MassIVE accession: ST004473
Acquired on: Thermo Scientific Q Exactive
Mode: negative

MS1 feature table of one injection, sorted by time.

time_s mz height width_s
117 242.911 7.5e5 15
117 309.175 4.5e5 11
117 172.991 1.1e6 14
117 98.917 8.7e5 5
117 353.201 2.6e5 10
117 240.914 1.1e6 15
117 341.196 7.4e5 12
117 239.086 2.3e5 8
118 250.145 5.2e5 11
118 401.201 3.0e5 10
118 168.989 7.1e5 10
118 327.180 1.4e6 11
118 212.979 5.4e5 11
118 337.185 3.5e5 9
118 310.993 3.0e5 5
118 324.997 2.9e5 5
119 417.211 5.5e5 10
119 387.185 5.1e5 9
119 373.169 4.0e5 9
119 341.206 4.0e5 10
119 183.011 3.0e5 9
119 315.137 2.8e5 10
119 98.987 2.3e5 3
120 328.184 2.9e5 9
120 323.169 5.4e5 10
120 865.503 1.2e6 8
120 327.191 7.0e5 10
120 179.038 6.7e5 28
120 249.150 6.5e5 10
120 309.154 4.6e5 9
120 235.098 3.2e5 9
120 295.138 2.7e5 8
120 283.138 2.4e5 9
121 253.966 8.0e5 8
121 483.170 6.8e5 10
121 316.117 5.9e5 9
121 385.131 4.9e5 13
121 283.111 4.1e5 9
121 504.945 3.4e5 7
121 263.165 2.9e5 9
121 316.135 3.9e5 5
122 308.120 4.2e5 8
122 261.150 3.0e5 9
122 321.174 1.5e6 8
123 275.169 3.4e5 7
123 296.120 2.8e5 6
123 867.511 2.6e5 8
123 315.073 2.6e5 18
123 230.013 6.5e5 10
123 277.185 2.6e5 8
123 221.046 3.6e5 11
123 228.913 2.5e5 10
124 193.087 4.6e5 10
124 216.034 5.0e5 11
124 217.018 2.4e5 11
125 432.222 1.8e6 6
125 293.631 1.3e6 5
125 299.078 1.1e6 20
125 223.134 9.2e5 10
125 397.333 8.7e5 7
125 551.268 4.3e5 9
125 195.030 4.2e5 11
125 221.119 2.6e5 8
125 247.083 2.4e5 12
125 291.615 8.9e5 5
125 106.041 5.4e5 2
125 285.615 1.1e6 6
126 299.095 3.4e5 10
126 268.998 4.7e5 15
126 239.013 4.1e5 15
127 286.116 3.4e5 5
127 281.124 3.4e5 5
127 193.051 1.1e6 7
127 262.096 3.6e5 5
127 408.222 2.9e5 7
128 169.014 4.1e5 8
128 207.066 3.3e5 10
128 280.613 3.1e5 5
128 313.275 2.5e5 9
128 255.088 1.8e6 6
128 165.056 1.7e6 7
128 278.607 1.2e6 6
128 280.623 9.8e5 5
128 553.284 5.0e5 6
128 411.349 4.5e5 9
128 511.183 2.6e5 5
128 239.129 8.9e5 11
129 249.078 1.5e6 5
129 257.213 4.6e5 9
129 179.035 1.0e6 7
130 207.012 6.5e5 7
130 483.152 3.7e5 6
130 242.070 2.8e5 4
130 474.302 2.3e5 5
130 450.302 3.4e5 5
130 339.182 3.3e5 9
130 172.025 2.8e5 6
130 818.506 2.4e5 6
131 234.065 6.3e5 5
131 247.072 4.2e5 5
131 285.062 4.1e5 12
132 271.228 8.5e5 6
132 185.028 6.2e5 8
132 163.487 4.8e5 5
132 300.620 4.4e5 8
132 465.431 4.1e5 6
132 370.305 3.0e5 7
132 794.506 2.4e5 5
132 817.503 5.0e5 6
132 279.160 2.5e5 6
133 369.301 1.1e6 8
133 440.318 4.5e5 4
133 314.242 1.1e6 5
133 416.318 9.0e5 5
133 213.012 4.0e5 4
133 428.318 3.7e5 5
133 767.487 3.1e5 4
133 429.322 2.4e5 5
133 402.301 1.2e6 5
133 181.087 7.2e5 6
133 441.322 6.1e5 8
133 473.165 5.3e5 6
133 795.518 4.3e5 5
133 479.411 3.3e5 4
133 387.275 3.2e5 4
133 455.339 3.2e5 6
133 797.535 2.9e5 2
133 423.385 1.7e6 6
133 137.024 8.8e5 4
133 394.333 7.5e5 5
133 793.503 5.5e5 6
133 291.160 3.5e5 4
133 307.120 2.8e5 5
133 400.279 2.7e5 6
133 213.041 2.7e5 3
133 413.328 2.3e5 5
134 367.358 1.0e6 5
134 327.464 8.8e5 2
134 325.217 7.6e5 7
134 451.379 7.1e5 5
134 414.305 4.8e5 4
134 426.302 4.6e5 5
134 409.236 4.5e5 3
134 743.488 4.4e5 5
134 361.312 4.4e5 4
134 93.035 3.3e5 5
134 437.400 3.3e5 5
134 497.421 3.0e5 4
134 551.468 2.8e5 5
134 359.207 2.7e5 5
134 592.226 2.6e5 2
134 309.135 2.5e5 6
134 399.166 2.3e5 3
134 257.228 2.3e5 4
134 353.343 8.2e5 5
134 334.283 5.5e5 5
134 351.327 5.2e5 4
134 367.249 3.5e5 7
134 201.077 3.2e5 7
134 311.223 2.9e5 6
134 301.628 2.6e5 5
134 411.239 2.6e5 4
134 277.145 1.1e6 6
134 423.221 1.0e6 5
134 327.006 9.7e5 5
134 325.311 8.0e5 6
134 369.320 5.2e5 4
134 493.390 5.0e5 5
134 459.345 4.4e5 6
134 469.342 4.4e5 3
134 465.395 3.8e5 5
134 121.031 3.3e5 20
134 379.322 3.1e5 3
134 311.150 2.9e5 5
134 427.235 2.9e5 3
134 523.436 2.8e5 3
134 493.426 2.7e5 6
134 368.263 2.7e5 2
134 393.321 2.6e5 2
134 371.316 2.6e5 3
134 439.270 2.3e5 6
134 213.077 2.3e5 5
135 359.296 1.7e6 5
135 382.331 1.6e6 5
135 215.165 1.3e6 5
135 335.296 1.3e6 5
135 509.421 8.4e5 5
135 223.098 7.0e5 4
135 745.502 4.3e5 4
135 347.134 3.6e5 4
135 241.144 3.5e5 5
135 353.161 3.0e5 3
135 411.275 2.5e5 6
135 325.094 2.5e5 6
135 356.253 2.5e5 3
135 345.119 2.3e5 5
135 369.192 2.3e5 6
135 409.332 1.6e6 5
135 169.087 1.6e6 7
135 243.197 6.6e5 4
